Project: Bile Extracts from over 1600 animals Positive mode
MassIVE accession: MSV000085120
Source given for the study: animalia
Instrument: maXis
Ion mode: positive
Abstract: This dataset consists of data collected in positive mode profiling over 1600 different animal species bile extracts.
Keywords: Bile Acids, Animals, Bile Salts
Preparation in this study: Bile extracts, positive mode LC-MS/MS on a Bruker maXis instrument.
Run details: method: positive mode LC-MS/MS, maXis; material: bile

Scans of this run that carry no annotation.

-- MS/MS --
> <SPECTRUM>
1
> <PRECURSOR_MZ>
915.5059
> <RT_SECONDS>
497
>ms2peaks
146.9870; 9
158.9652; 6
528.3851; 8
528.4341; 26
528.4727; 28
529.4473; 8
529.4836; 17
652.4628; 64
653.4259; 15
653.4703; 25
711.3885; 8
711.5410; 100
712.5479; 60
713.5537; 11

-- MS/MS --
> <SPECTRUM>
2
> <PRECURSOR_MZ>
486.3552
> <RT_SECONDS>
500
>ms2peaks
124.9390; 7
149.0694; 5
185.0942; 5
262.1058; 11
263.1072; 6
264.2642; 17
265.2824; 7
374.2263; 54
375.2232; 11
447.2927; 6
465.2116; 5
486.3558; 100

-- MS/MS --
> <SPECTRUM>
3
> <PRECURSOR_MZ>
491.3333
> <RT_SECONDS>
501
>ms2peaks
153.0605; 5
158.9360; 4
164.1131; 5
171.1211; 5
184.0755; 13
264.2574; 14
265.2549; 6
267.0845; 8
379.2029; 42
380.2092; 12
488.3715; 6
489.3658; 10
489.4129; 6
491.3301; 100

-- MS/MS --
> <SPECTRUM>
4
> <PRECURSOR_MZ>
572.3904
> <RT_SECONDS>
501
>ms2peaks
128.0766; 56
165.0627; 12
165.0942; 100
202.1219; 12
248.1405; 14
266.1371; 46
267.1505; 11
400.2303; 11
460.2639; 21
491.2943; 13
491.3322; 26
492.3374; 12
512.3724; 15
572.3876; 57

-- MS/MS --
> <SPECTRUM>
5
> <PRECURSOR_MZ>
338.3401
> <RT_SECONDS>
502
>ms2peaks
97.1042; 9
98.9887; 10
107.0924; 12
111.1192; 10
114.0974; 14
121.1046; 12
125.0049; 34
135.1223; 26
149.1365; 13
184.0756; 100
185.0805; 8
264.2698; 53
265.2593; 11
321.3207; 9

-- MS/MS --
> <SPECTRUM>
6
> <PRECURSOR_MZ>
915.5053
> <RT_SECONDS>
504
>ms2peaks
146.9843; 7
184.0725; 10
259.1635; 12
528.4760; 16
529.4773; 22
530.4603; 6
652.3657; 9
652.4672; 43
653.4600; 26
654.4869; 9
711.5358; 100
712.5450; 28
713.5621; 17
714.5634; 8

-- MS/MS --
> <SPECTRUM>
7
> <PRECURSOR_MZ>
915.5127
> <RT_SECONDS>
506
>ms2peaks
226.9466; 7
528.4747; 24
529.4874; 11
530.5005; 7
652.4681; 66
653.4637; 36
654.4606; 18
654.5090; 7
666.4924; 10
711.4219; 7
711.5457; 100
712.5340; 52
713.5344; 22
725.5477; 12

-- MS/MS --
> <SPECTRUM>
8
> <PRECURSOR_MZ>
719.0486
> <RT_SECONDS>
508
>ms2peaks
184.0756; 100
252.2664; 17
264.2699; 90
265.2750; 15
518.4924; 26
519.4908; 17
528.4630; 18
536.5009; 25
542.4871; 24
652.4789; 24
666.4846; 32
698.5509; 16
711.5336; 22
712.5400; 18

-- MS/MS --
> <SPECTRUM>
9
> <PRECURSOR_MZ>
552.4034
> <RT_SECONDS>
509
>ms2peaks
198.9737; 37
238.9666; 39
286.1040; 50
454.3313; 35
455.3036; 55
534.3298; 43
535.4097; 51
550.6168; 100

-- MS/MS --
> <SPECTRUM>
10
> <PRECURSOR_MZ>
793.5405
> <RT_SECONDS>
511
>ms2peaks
146.9829; 10
184.0754; 100
185.0730; 7
200.9550; 6
542.4931; 43
543.4534; 6
543.4865; 12
666.4822; 51
667.4924; 15
668.4910; 7
725.5569; 33
726.5112; 7
726.5564; 10
727.5730; 6

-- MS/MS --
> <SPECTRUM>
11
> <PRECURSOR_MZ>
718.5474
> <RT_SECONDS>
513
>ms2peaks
146.9873; 9
184.0743; 100
264.2695; 24
506.4899; 10
518.4942; 13
528.4357; 10
528.4732; 15
529.4785; 9
536.4871; 11
542.4878; 19
652.4622; 22
666.4836; 30
711.5420; 24
715.5538; 9

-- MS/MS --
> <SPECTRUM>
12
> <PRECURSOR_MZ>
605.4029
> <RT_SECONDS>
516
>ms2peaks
161.0656; 8
179.0715; 9
197.0825; 6
207.0691; 20
225.0781; 72
226.0794; 13
321.1337; 5
433.2599; 19
434.2574; 6
493.2737; 20
494.2768; 7
545.3808; 19
546.3924; 10
605.4000; 100

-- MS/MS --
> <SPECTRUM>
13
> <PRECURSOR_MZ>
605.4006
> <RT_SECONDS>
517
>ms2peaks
179.0776; 8
189.0586; 9
197.0841; 10
200.9523; 14
207.0662; 16
225.0779; 79
433.2479; 11
490.3120; 9
493.2744; 15
545.3782; 27
546.3856; 10
602.4322; 23
603.4344; 18
605.4015; 100

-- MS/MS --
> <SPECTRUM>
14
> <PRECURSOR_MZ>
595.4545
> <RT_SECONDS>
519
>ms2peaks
200.9522; 5
252.8835; 5
283.2642; 9
284.2649; 6
311.2929; 16
312.3262; 19
313.1884; 15
313.3206; 6
320.8726; 7
340.3601; 16
341.3367; 4
341.3716; 6
593.2739; 20
595.4550; 100

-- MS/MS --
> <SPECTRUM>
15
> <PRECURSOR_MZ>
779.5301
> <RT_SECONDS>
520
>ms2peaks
146.9868; 41
184.0750; 50
528.4685; 100
529.4664; 30
530.4894; 22
542.4859; 26
652.4611; 80
653.4592; 31
654.4874; 21
711.5361; 70
712.5096; 20
712.5424; 21
713.5645; 24
725.5587; 21

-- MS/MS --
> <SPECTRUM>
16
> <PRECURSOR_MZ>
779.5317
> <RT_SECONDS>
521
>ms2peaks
146.9853; 35
184.0739; 47
200.9536; 17
226.9550; 18
528.4717; 88
529.4681; 33
652.4622; 100
653.4634; 37
654.4794; 27
666.4862; 27
711.5459; 57
712.5444; 35
713.5136; 18
713.5563; 26

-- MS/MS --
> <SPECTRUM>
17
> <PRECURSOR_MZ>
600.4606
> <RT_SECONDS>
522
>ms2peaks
114.0594; 66
135.0004; 7
156.1047; 100
157.1116; 7
165.0941; 72
166.1008; 9
169.0587; 7
200.9585; 17
226.9510; 6
311.2935; 6
312.3206; 8
313.3312; 7
427.3561; 12
428.3415; 7

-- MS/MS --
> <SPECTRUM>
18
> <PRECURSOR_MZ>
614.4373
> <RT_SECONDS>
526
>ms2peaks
177.0955; 6
218.9201; 7
223.0527; 7
225.0443; 18
225.0716; 7
226.9519; 9
299.0603; 15
300.0756; 6
355.0414; 6
355.0685; 9
390.1761; 15
502.3105; 22
503.2916; 11
614.4301; 100

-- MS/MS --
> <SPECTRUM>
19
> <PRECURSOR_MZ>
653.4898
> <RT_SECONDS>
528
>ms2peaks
158.9712; 6
174.9503; 5
200.9564; 15
207.9878; 3
223.0548; 3
226.9554; 9
244.9766; 3
283.0352; 4
299.0681; 3
322.1770; 4
355.0769; 7
372.2388; 3
593.2733; 4
653.4924; 100

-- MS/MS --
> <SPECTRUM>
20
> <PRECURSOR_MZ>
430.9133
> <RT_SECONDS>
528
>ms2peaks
135.0840; 11
158.9673; 62
163.1153; 32
165.0936; 100
166.0963; 19
175.1139; 13
177.0710; 12
177.0935; 38
191.1129; 35
201.1292; 12
205.1248; 32
219.1412; 23
226.9514; 17
429.3578; 16

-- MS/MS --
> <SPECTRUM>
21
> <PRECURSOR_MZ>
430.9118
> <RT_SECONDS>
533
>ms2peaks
149.0992; 8
158.9662; 100
163.1144; 24
165.0929; 59
166.1021; 13
177.0944; 19
189.1260; 9
191.1090; 12
205.1252; 10
206.1273; 12
226.9529; 93
289.2250; 10
429.3237; 33
429.3694; 23

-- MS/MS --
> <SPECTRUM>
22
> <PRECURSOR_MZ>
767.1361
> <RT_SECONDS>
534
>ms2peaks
146.9870; 2
167.0670; 2
168.0634; 1
226.9532; 3
415.0271; 1
420.9876; 1
475.9972; 1
495.2858; 1
528.4692; 1
532.4681; 2
563.5433; 1
709.5275; 3
764.5298; 1
767.1346; 100

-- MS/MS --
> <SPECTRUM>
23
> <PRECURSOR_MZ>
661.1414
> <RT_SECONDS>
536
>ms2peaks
169.0579; 7
200.9600; 10
532.3672; 6
532.4512; 13
533.4699; 18
534.4607; 6
593.2112; 10
593.2506; 20
594.2819; 5
595.2692; 6
619.1016; 10
620.0869; 5
659.4093; 7
661.1339; 100

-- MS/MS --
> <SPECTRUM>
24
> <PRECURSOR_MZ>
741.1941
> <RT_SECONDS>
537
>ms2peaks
149.0500; 10
167.0590; 52
225.0444; 26
239.0952; 38
240.0958; 8
281.0512; 13
299.0609; 100
300.0632; 25
301.0591; 12
344.9769; 12
355.0674; 12
359.0220; 36
361.0235; 10
415.0382; 16

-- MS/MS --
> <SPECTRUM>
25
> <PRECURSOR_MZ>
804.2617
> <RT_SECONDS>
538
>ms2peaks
158.9684; 23
184.0781; 11
226.9506; 47
359.0598; 59
360.0546; 25
361.0577; 11
467.1050; 86
468.1022; 51
469.0982; 21
541.1152; 100
542.1189; 50
543.1185; 47
544.1239; 14
615.1344; 22

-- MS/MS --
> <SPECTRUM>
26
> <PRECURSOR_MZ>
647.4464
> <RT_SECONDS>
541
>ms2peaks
149.0648; 3
174.9582; 9
187.0344; 3
213.0713; 7
229.0775; 3
423.1955; 5
535.3137; 30
536.3191; 8
537.3167; 5
537.3469; 6
577.2693; 4
593.2764; 3
645.4933; 4
647.4465; 100

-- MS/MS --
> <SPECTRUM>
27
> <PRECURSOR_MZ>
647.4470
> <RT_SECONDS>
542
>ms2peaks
158.9611; 3
177.0603; 3
213.0774; 11
216.9283; 2
229.0746; 3
423.1951; 9
425.2101; 2
535.3191; 28
536.3256; 12
537.3428; 6
538.3412; 3
589.4367; 4
591.3769; 3
647.4468; 100

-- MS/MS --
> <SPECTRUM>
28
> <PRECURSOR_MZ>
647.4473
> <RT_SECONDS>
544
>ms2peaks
185.0739; 4
211.0624; 8
213.0745; 15
229.0693; 4
303.1640; 4
423.1992; 8
477.3199; 3
479.2722; 4
535.2330; 4
535.3216; 24
536.3171; 10
537.3306; 5
589.4518; 4
647.4485; 100

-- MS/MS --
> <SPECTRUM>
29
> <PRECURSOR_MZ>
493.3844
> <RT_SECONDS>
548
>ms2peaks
158.9657; 6
187.0406; 13
223.1252; 6
233.1190; 7
269.1344; 32
270.1364; 6
288.1561; 6
302.0158; 7
377.3039; 6
381.2577; 98
382.2593; 15
383.2706; 6
449.3535; 6
493.3871; 100

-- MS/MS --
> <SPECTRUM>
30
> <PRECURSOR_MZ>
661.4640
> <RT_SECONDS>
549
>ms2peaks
179.0695; 5
207.0655; 9
225.0777; 47
226.0811; 5
243.0903; 5
377.1946; 7
437.2164; 4
489.3197; 9
490.3223; 5
549.3385; 18
550.3443; 7
601.4416; 16
602.4442; 4
661.4627; 100

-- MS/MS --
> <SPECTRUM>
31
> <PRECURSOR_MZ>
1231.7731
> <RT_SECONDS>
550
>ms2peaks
1117.6129; 11
1117.6479; 10
1118.6388; 14
1119.6555; 16
1156.6567; 12
1157.6946; 74
1158.6993; 64
1159.7133; 32
1175.6926; 17
1176.7184; 17
1198.7739; 30
1199.7432; 11
1199.8041; 13
1231.7775; 100

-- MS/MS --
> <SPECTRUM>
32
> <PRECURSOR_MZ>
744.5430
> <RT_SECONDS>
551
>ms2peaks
167.0614; 18
184.0752; 70
205.0887; 26
233.0853; 24
251.0549; 20
251.0924; 98
269.1016; 61
299.0524; 17
300.0605; 16
308.1500; 14
685.5052; 13
687.4825; 23
742.5208; 27
744.5406; 100

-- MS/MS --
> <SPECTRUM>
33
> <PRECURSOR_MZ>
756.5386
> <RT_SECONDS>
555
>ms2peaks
184.0793; 4
256.1294; 8
274.1384; 4
292.1526; 6
302.1382; 9
320.1500; 30
321.1532; 6
472.2508; 4
584.3950; 11
585.3979; 6
644.4125; 10
645.4178; 5
696.5213; 12
756.5375; 100

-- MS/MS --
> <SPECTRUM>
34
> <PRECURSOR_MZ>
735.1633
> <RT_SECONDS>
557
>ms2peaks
135.0013; 1
223.0687; 2
225.0631; 1
226.9539; 2
299.0638; 1
305.1375; 2
355.0748; 1
575.4014; 1
693.1062; 3
694.1283; 1
695.0894; 1
732.5760; 1
733.5415; 1
735.1624; 100

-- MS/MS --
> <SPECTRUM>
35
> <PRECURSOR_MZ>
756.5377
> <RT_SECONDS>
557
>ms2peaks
200.9547; 6
216.9282; 6
226.9566; 9
228.1368; 7
256.1339; 9
274.1438; 8
302.1377; 7
320.1519; 30
321.1555; 10
584.3895; 22
644.4167; 11
696.5110; 23
697.5080; 9
756.5374; 100

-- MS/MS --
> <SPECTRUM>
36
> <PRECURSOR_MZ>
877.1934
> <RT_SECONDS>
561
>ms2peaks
137.0063; 13
285.0353; 10
359.0615; 39
360.0642; 12
433.0787; 35
434.0746; 14
467.1050; 44
468.0972; 28
469.1125; 10
541.1157; 100
542.1182; 68
543.1145; 33
615.1420; 11
616.1461; 11

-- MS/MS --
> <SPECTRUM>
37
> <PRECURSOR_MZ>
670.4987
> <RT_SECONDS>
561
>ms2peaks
135.0081; 6
224.1630; 5
226.9505; 7
446.1918; 5
446.2467; 15
447.2419; 7
558.3743; 32
559.3805; 16
560.3757; 6
629.3679; 5
667.5223; 10
668.4475; 6
668.5128; 19
670.5055; 100

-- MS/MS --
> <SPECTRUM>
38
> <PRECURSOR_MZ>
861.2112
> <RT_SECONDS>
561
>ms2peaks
666.4840; 3
725.5284; 3
857.2057; 80
858.2083; 100
858.9910; 3
859.2012; 73
861.2055; 14

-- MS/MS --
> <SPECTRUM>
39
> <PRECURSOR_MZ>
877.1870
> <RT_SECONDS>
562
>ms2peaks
200.9554; 10
226.9572; 10
336.9268; 8
359.0562; 39
433.0700; 30
434.0687; 8
435.0760; 9
467.0951; 53
468.0987; 9
469.0793; 9
541.1213; 100
542.1257; 40
543.1111; 32
615.1386; 9

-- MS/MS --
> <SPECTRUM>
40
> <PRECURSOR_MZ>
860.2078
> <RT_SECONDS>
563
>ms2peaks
666.4822; 2
856.2077; 42
857.2064; 100
857.9922; 3
858.2043; 72
860.2055; 19

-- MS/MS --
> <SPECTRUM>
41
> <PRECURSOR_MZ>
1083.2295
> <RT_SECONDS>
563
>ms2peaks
216.9194; 5
226.9509; 14
433.0673; 7
467.1006; 5
541.1285; 15
543.1163; 5
546.4725; 5
560.4968; 5
725.5668; 7
1080.9619; 8
1081.0347; 6
1081.0837; 12
1081.2166; 90
1083.2227; 100

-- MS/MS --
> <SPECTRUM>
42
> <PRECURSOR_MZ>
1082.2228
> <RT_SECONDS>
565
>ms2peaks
146.9854; 6
158.9688; 10
200.9479; 7
216.9215; 7
226.9502; 22
437.1876; 7
456.0585; 6
467.1007; 10
541.1072; 6
561.5043; 6
725.5250; 6
794.5588; 7
879.6794; 6
1082.2283; 100

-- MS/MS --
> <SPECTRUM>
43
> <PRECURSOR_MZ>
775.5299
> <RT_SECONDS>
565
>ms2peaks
158.9709; 12
200.9450; 6
209.1088; 6
221.0837; 5
226.9500; 11
267.0811; 11
283.0744; 6
285.1102; 8
355.0635; 6
551.2901; 6
652.4540; 7
663.3984; 20
664.4177; 7
775.5336; 100

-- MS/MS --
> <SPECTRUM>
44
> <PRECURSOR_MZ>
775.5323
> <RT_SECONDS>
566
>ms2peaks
158.9664; 16
200.9592; 9
221.0825; 10
249.0758; 14
264.2699; 18
267.0838; 16
285.0895; 9
437.2043; 6
551.3082; 7
663.3260; 9
663.4127; 20
664.4083; 9
773.5818; 11
775.5284; 100

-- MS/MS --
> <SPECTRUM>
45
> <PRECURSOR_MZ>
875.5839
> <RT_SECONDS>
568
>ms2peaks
184.0715; 8
277.1075; 11
305.0975; 15
323.1134; 47
324.1159; 10
379.1604; 8
812.6283; 10
815.5682; 16
816.5717; 9
872.5839; 15
872.6351; 15
873.5609; 10
873.6333; 22
875.5844; 100

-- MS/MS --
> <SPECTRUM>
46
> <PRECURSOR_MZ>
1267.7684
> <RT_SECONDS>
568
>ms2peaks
1195.6492; 4
1198.7710; 7
1199.5348; 8
1199.6588; 16
1199.7856; 100
1200.4978; 4
1200.6227; 15
1200.7871; 84
1201.6156; 7
1201.7729; 43
1202.6931; 4
1202.8075; 14
1203.7975; 7

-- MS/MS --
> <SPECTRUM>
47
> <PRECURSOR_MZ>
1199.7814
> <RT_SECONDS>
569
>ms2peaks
468.2145; 1
711.5478; 1
725.4861; 1
725.5315; 1
732.4135; 1
785.3157; 1
785.3611; 1
900.6257; 1
1196.8478; 1
1197.7371; 4
1199.7772; 100

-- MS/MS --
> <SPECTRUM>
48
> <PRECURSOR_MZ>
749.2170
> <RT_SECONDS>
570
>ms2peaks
184.0717; 5
227.0380; 4
285.0140; 4
286.0073; 4
300.0579; 4
355.0581; 7
356.0656; 6
357.0671; 7
359.0273; 5
360.0191; 3
361.0306; 4
429.0834; 3
430.0889; 3
749.2159; 100

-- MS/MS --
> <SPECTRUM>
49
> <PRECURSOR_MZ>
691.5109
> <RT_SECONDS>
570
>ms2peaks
184.0785; 33
216.9267; 5
226.9522; 11
411.2739; 8
465.2336; 6
467.2474; 6
577.3765; 21
578.3744; 8
579.3770; 30
580.3855; 8
688.5441; 7
689.3640; 5
689.4967; 58
691.5146; 100

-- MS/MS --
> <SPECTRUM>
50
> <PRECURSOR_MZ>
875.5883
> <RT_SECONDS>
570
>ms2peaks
200.9572; 13
305.0920; 17
306.0953; 10
323.1112; 59
324.1180; 15
380.1615; 23
815.5764; 14
872.4654; 10
872.5424; 21
872.6273; 53
873.5246; 10
873.6068; 35
873.6445; 44
875.5843; 100

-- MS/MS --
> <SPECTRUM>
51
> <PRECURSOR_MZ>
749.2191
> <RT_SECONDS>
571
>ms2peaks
135.0045; 4
200.9555; 5
225.0467; 4
226.9522; 13
270.9661; 6
301.0599; 6
355.0731; 8
356.0741; 10
357.0581; 8
359.0125; 8
360.0276; 4
361.0249; 7
375.0769; 5
749.2164; 100

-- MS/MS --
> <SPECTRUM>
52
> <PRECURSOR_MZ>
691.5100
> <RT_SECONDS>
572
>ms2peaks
184.0748; 51
216.9250; 23
226.9516; 24
253.1244; 8
263.0902; 38
336.9251; 8
465.2499; 9
467.2549; 8
577.3311; 21
577.3671; 29
579.3681; 22
689.4055; 12
689.4968; 73
691.5060; 100

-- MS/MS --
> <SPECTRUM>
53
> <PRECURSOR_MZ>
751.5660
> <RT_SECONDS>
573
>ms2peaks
200.9558; 2
206.8996; 1
216.9220; 4
226.9183; 1
226.9540; 5
342.8730; 1
469.3229; 5
470.3266; 1
710.3898; 2
749.0494; 1
749.0933; 1
749.1356; 2
749.2089; 9
751.5654; 100

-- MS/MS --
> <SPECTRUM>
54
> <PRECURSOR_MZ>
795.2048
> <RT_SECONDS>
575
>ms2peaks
158.9686; 14
200.9473; 16
216.9273; 13
226.9518; 25
280.0801; 12
297.0985; 14
355.0755; 14
666.4819; 21
667.4686; 13
725.5646; 18
791.5751; 21
792.4744; 14
792.5644; 20
795.2111; 100

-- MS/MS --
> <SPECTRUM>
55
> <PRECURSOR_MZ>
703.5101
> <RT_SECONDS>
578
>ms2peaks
158.9686; 5
184.0769; 16
226.9535; 20
294.9411; 1
322.1632; 2
362.9276; 1
434.2978; 2
479.2545; 4
480.2687; 3
591.3856; 22
592.3902; 9
593.3856; 2
701.4602; 1
703.5086; 100

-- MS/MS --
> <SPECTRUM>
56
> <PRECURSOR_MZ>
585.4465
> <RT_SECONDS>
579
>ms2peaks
114.0605; 13
156.1028; 13
158.9572; 10
165.0948; 12
175.0354; 9
176.0038; 8
177.0383; 8
197.1247; 7
200.9324; 7
200.9570; 9
216.9174; 9
226.9595; 11
529.3889; 13
585.4543; 100

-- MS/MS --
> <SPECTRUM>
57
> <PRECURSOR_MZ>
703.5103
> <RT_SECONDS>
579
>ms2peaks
158.9669; 3
184.0758; 14
190.1214; 1
226.9531; 16
286.1429; 1
350.1570; 1
461.2534; 2
479.2626; 8
480.2625; 2
591.2445; 2
591.3863; 27
592.3878; 9
593.3900; 1
703.5075; 100

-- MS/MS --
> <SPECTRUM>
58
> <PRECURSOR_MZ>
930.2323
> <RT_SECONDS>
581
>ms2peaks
158.9651; 1
226.9520; 3
299.0669; 1
301.0600; 1
355.0676; 3
356.0687; 2
357.0685; 2
358.0670; 1
371.0937; 1
372.0981; 2
373.0795; 1
667.4867; 1
725.5622; 2
930.2290; 100

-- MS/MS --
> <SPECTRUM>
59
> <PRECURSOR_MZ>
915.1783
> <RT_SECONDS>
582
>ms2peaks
135.0076; 6
146.9795; 4
158.9685; 3
200.9576; 7
216.9242; 7
226.9537; 14
270.9705; 4
336.9247; 7
419.0079; 3
430.8966; 3
528.4666; 4
577.2701; 4
711.5274; 3
915.1798; 100

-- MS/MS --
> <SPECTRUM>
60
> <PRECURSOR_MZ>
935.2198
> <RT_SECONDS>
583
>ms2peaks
930.2291; 4
931.2270; 80
932.2266; 100
932.9681; 2
933.2242; 71
935.2266; 15

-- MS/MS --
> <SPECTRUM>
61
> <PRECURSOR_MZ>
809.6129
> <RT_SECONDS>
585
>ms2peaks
146.9846; 4
158.9658; 3
168.0574; 2
184.0727; 5
200.9538; 10
216.9148; 3
218.9167; 3
223.0688; 2
226.9475; 7
336.9178; 3
420.8781; 2
472.9111; 2
629.5447; 2
809.6083; 100

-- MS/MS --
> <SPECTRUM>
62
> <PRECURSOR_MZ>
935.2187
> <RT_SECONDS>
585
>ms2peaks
200.9566; 2
226.9489; 6
930.2356; 5
931.2266; 81
931.9661; 3
932.2211; 100
933.0360; 3
933.2241; 76
935.2173; 15

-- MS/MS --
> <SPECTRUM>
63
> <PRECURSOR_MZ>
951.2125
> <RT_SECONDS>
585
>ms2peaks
158.9675; 17
200.9546; 28
226.9519; 39
336.9224; 21
433.0667; 53
434.0708; 15
467.0944; 42
507.0952; 21
540.8645; 13
541.1128; 100
542.1134; 41
543.1284; 39
615.1428; 32
616.1188; 15

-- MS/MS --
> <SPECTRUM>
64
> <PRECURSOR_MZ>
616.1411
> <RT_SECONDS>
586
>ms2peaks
167.0595; 27
239.0972; 26
240.0984; 17
241.0918; 26
242.0990; 15
287.0071; 21
300.0611; 21
301.0583; 22
302.0575; 17
356.0728; 25
357.0718; 35
358.0690; 31
421.9926; 16
616.1376; 100

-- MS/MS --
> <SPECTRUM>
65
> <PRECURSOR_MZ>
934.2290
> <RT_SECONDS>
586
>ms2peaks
158.9678; 2
226.9563; 4
930.0311; 2
930.2281; 48
931.2239; 100
931.9870; 2
932.0469; 4
932.2253; 72
934.2205; 19

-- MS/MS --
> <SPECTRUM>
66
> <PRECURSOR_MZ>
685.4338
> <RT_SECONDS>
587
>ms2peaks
184.0759; 1
200.9603; 1
216.9211; 1
226.9564; 1
685.4335; 100

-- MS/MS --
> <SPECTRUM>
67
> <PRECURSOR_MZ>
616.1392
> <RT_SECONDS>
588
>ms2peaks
167.0559; 23
216.9258; 28
221.0871; 18
226.9533; 32
239.0964; 21
240.1016; 18
241.0920; 18
286.0202; 26
301.0576; 33
305.0192; 18
356.0656; 21
357.0675; 46
358.0647; 35
616.1439; 100

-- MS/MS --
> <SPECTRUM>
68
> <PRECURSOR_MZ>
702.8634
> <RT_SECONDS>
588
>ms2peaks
104.0853; 2
135.0086; 3
158.9367; 2
158.9691; 22
184.0755; 100
185.0739; 6
216.9212; 2
226.9531; 79
227.9646; 3
260.9401; 2
294.9393; 6
362.9305; 5
591.3856; 5
592.3511; 3

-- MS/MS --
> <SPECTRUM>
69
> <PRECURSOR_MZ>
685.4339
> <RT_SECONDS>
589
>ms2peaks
685.4344; 100

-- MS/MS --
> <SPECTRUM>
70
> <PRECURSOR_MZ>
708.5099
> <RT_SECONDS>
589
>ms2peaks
184.0764; 14
200.9536; 25
226.9559; 15
439.1966; 14
495.2623; 100
496.1914; 11
496.2699; 32
497.2650; 12
551.3259; 84
552.3281; 36
607.3958; 76
608.4003; 26
663.4482; 29
664.4575; 14

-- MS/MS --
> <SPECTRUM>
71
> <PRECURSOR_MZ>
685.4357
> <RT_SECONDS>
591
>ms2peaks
685.1772; 1
685.4363; 100

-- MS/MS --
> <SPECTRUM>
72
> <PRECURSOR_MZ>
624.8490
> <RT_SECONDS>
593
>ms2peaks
158.9693; 18
200.9555; 14
216.9253; 23
218.9260; 14
226.9536; 25
227.9623; 5
340.3562; 5
393.9629; 5
477.9702; 7
539.9991; 16
558.0078; 5
621.8855; 6
622.0319; 100
623.0253; 25

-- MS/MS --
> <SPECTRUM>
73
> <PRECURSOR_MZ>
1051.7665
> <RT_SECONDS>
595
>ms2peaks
200.9584; 7
226.9538; 35
294.9345; 6
310.2634; 6
336.9235; 7
352.9107; 6
437.1833; 8
472.8983; 11
506.8735; 7
588.5193; 6
725.5098; 8
725.5500; 7
1049.7681; 7
1051.7788; 100

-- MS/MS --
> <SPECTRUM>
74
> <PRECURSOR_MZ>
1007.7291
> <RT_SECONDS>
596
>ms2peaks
158.9678; 8
200.9573; 7
216.9204; 3
226.9103; 5
226.9523; 22
270.9478; 4
270.9887; 4
307.2627; 6
336.9141; 4
362.9157; 8
394.8755; 4
430.9090; 6
498.9080; 4
1007.7370; 100

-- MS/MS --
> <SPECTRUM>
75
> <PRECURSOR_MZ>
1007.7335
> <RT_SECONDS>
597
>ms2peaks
158.9643; 6
200.9537; 4
226.9071; 5
226.9525; 23
270.9785; 7
309.2787; 7
310.2655; 3
336.9367; 8
352.8880; 3
362.9279; 7
394.8819; 5
430.9050; 6
498.9074; 3
1007.7336; 100

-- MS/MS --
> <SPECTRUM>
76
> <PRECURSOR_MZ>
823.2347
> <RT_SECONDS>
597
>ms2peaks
158.9693; 3
184.0727; 4
200.9555; 4
216.9232; 3
226.9578; 10
299.0681; 4
300.0523; 5
355.0687; 6
361.0160; 3
685.3418; 3
685.4289; 11
686.4417; 6
687.4202; 3
823.2351; 100

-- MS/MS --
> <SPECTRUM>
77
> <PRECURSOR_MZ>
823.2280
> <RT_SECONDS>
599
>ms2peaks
158.9725; 4
176.0677; 4
184.0792; 5
216.9168; 4
226.9520; 14
265.2726; 4
270.9740; 4
299.0735; 3
300.0638; 5
356.0751; 3
357.0505; 3
685.4272; 11
686.4376; 5
823.2358; 100

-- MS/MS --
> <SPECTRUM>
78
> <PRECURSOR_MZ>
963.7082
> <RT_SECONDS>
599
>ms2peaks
135.0096; 3
158.9733; 2
226.9516; 13
270.9769; 4
294.9350; 3
309.2599; 3
352.9001; 4
354.8974; 3
362.9236; 4
420.8784; 7
725.5611; 2
823.6533; 3
826.2189; 3
963.7055; 100

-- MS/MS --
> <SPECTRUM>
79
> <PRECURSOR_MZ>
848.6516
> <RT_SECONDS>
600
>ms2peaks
146.9885; 6
184.0667; 9
200.9590; 11
216.9276; 8
218.9124; 6
226.9143; 7
226.9534; 49
269.9953; 5
270.9766; 10
315.0022; 5
336.9143; 5
566.2096; 5
577.2858; 8
848.6612; 100

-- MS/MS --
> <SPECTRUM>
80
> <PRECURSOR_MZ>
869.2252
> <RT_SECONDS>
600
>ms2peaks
158.9671; 6
200.9509; 6
226.9534; 22
237.0820; 10
270.9772; 7
299.0434; 4
336.9287; 4
356.0740; 4
359.0204; 4
362.9192; 5
472.8882; 4
867.6283; 17
867.6659; 19
869.2252; 100

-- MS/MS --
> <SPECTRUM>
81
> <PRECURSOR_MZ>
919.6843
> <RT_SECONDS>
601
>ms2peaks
200.9522; 2
226.9523; 13
227.9613; 2
244.9956; 2
307.2571; 3
336.9099; 2
350.9837; 2
378.9114; 3
848.6639; 8
849.6674; 6
850.6406; 3
917.5322; 2
917.6414; 7
919.6834; 100

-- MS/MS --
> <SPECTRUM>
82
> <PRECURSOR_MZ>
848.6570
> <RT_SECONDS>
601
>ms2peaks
176.0704; 4
200.9600; 4
216.9208; 7
226.9498; 20
244.9739; 3
336.9209; 5
362.9276; 6
404.9075; 3
441.9366; 3
654.4813; 3
711.5172; 5
711.5562; 4
712.5386; 4
848.6603; 100

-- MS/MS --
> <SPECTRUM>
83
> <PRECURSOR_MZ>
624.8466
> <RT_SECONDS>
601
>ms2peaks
158.9663; 21
200.9538; 20
216.9239; 45
218.9192; 12
226.9488; 38
340.3559; 9
475.9977; 11
477.9955; 10
540.0137; 26
541.0201; 11
621.8594; 9
621.9232; 13
622.0285; 100
623.0187; 23

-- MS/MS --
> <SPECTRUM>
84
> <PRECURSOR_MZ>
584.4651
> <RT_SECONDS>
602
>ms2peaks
114.0594; 100
115.0669; 3
135.0095; 2
156.1046; 77
157.1062; 8
158.9706; 3
165.0582; 6
165.0951; 65
166.0973; 8
176.0661; 4
200.9568; 2
226.9517; 5
244.9837; 2
429.3774; 2

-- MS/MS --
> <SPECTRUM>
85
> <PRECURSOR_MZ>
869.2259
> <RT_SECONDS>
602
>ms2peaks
158.9690; 8
200.9536; 12
216.9211; 5
226.9511; 27
294.9324; 6
299.0634; 7
326.9027; 6
336.9227; 4
355.0625; 4
362.9203; 5
430.8773; 4
430.9188; 4
867.6459; 14
869.2192; 100

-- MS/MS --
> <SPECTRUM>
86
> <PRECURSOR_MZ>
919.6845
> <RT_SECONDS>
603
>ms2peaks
158.9668; 9
200.9476; 4
226.9470; 13
270.9768; 6
305.1046; 5
378.9145; 4
446.8952; 3
848.6694; 20
849.6552; 15
850.6501; 5
854.6769; 4
859.6121; 4
917.6218; 8
919.6829; 100

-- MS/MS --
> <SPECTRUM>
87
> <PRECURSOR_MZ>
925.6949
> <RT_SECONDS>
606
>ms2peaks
158.9637; 7
200.9529; 6
226.9519; 37
243.9503; 7
244.9809; 8
312.0209; 6
368.0916; 7
378.9117; 13
430.9098; 10
666.4608; 9
725.5677; 11
854.6768; 8
855.6363; 7
925.6884; 100

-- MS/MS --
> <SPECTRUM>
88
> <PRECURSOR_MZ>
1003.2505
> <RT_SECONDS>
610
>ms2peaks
226.9534; 3
299.0586; 4
300.0590; 2
355.0718; 5
356.0762; 2
357.0636; 2
360.0320; 2
371.1068; 2
373.0855; 2
429.0896; 2
430.0835; 2
431.0851; 2
446.1237; 2
1003.2456; 100

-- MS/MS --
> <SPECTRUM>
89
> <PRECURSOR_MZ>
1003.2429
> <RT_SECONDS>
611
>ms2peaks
299.0595; 4
355.0663; 7
356.0673; 5
357.0662; 5
359.0258; 4
360.0303; 2
371.0970; 4
372.0994; 4
373.0775; 2
373.0991; 2
429.0820; 3
430.0883; 3
431.0850; 2
1003.2426; 100

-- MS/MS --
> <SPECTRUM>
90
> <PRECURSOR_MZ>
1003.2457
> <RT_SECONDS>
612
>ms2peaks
223.0663; 2
299.0617; 4
355.0681; 8
356.0697; 6
357.0660; 4
359.0289; 4
360.0277; 2
371.0990; 3
372.0984; 2
373.0973; 2
429.0904; 2
430.0876; 2
431.0809; 2
1003.2453; 100

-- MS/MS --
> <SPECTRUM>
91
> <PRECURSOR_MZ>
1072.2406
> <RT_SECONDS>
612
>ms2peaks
467.0988; 22
468.1041; 15
507.0946; 33
508.0876; 16
541.1194; 100
542.1201; 46
543.1208; 35
615.1383; 36
616.1422; 22
1003.2471; 56
1004.2513; 49
1005.2469; 47
1006.2398; 23
1007.2513; 15
